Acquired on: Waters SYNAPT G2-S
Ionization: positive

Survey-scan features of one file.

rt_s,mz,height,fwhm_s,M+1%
241,218.859,2.2e2,11,-
241,165.905,2.1e2,8,-
241,193.912,1.3e2,6,-
241,234.851,1.2e2,7,-
241,111.981,1.1e2,10,-
241,218.922,1.1e2,9,-
241,273.878,6.7e1,4,-
241,298.866,6.7e1,7,-
241,199.939,1.0e2,4,-
241,275.875,9.7e1,3,-
242,262.847,3.6e2,4,-
242,184.877,2.8e2,12,-
242,114.967,1.7e2,4,-
242,109.965,1.3e2,7,-
242,232.881,9.5e1,4,-
243,307.849,1.5e2,7,-
243,114.943,1.4e2,4,-
243,276.899,1.2e2,7,-
243,264.887,1.1e2,6,-
243,268.897,1.8e2,9,-
243,217.854,1.7e2,5,-
243,348.058,1.7e2,18,-
243,260.876,1.6e2,7,-
243,395.659,1.4e2,8,-
244,347.801,2.7e2,2,-
244,116.971,2.2e2,12,-
244,124.951,1.9e2,22,-
244,209.971,1.4e2,4,-
244,115.974,8.9e1,7,-
244,111.964,3.9e2,12,-
244,217.849,2.4e2,8,-
244,371.521,2.0e2,4,-
244,113.936,1.6e2,11,-
244,105.030,1.1e2,5,-
244,140.989,8.5e1,5,-
244,157.995,7.5e1,4,-
244,143.033,6.9e1,6,-
245,348.052,2.3e2,11,-
245,176.977,1.4e2,19,-
245,187.118,1.4e2,11,-
245,152.050,1.3e2,33,-
246,241.873,4.6e2,7,-
246,280.082,3.5e2,3,-
246,213.879,2.5e2,16,-
246,219.887,1.4e2,6,-
246,154.983,9.1e1,7,-
246,142.954,2.3e2,4,-
246,118.081,2.1e2,14,-
246,183.104,2.0e2,6,-
246,219.048,1.8e2,5,-
246,187.917,1.6e2,4,-
246,239.879,1.4e2,8,-
247,218.918,2.4e2,17,-
247,143.953,1.9e2,14,-
247,193.899,1.6e2,4,-
247,71.926,9.0e1,6,-
247,60.984,8.3e1,3,-
247,149.020,8.0e1,5,-
247,98.965,2.3e2,2,-
248,114.980,1.1e2,3,-
248,70.939,8.6e1,5,-
248,215.895,7.1e1,8,-
249,197.119,3.4e2,8,-
249,100.953,3.0e2,15,-
249,344.567,2.5e2,11,-
249,301.063,2.3e2,5,-
249,112.047,1.7e2,10,-
249,168.947,1.4e2,5,-
249,408.770,1.1e2,8,-
249,156.035,2.4e2,6,-
249,115.959,2.4e2,5,-
249,275.873,1.9e2,4,-
249,166.951,1.9e2,5,-
249,158.915,1.0e2,3,-
249,154.961,7.1e1,5,-
249,117.930,4.5e2,7,-
249,108.957,2.6e2,6,-
249,145.923,2.5e2,12,-
249,121.967,2.5e2,7,-
249,138.966,1.7e2,3,-
251,95.969,2.4e2,18,-
251,125.981,1.8e2,5,-
251,279.855,1.6e2,6,-
251,195.112,1.1e2,9,-
251,173.073,5.1e2,7,-
251,295.826,2.0e2,4,-
251,131.945,1.4e2,4,-
252,258.875,4.1e2,8,-
252,105.028,8.5e1,4,-
252,167.910,3.5e2,16,-
252,99.965,3.3e2,10,-
252,236.928,3.2e2,2,-
252,184.876,2.6e2,4,-
252,199.172,1.4e2,11,-
252,275.880,1.3e2,3,-
253,194.109,4.6e2,7,-
253,149.017,2.3e2,17,-
253,101.960,1.9e2,13,-
253,210.924,1.6e2,6,-
253,145.948,1.6e2,3,-
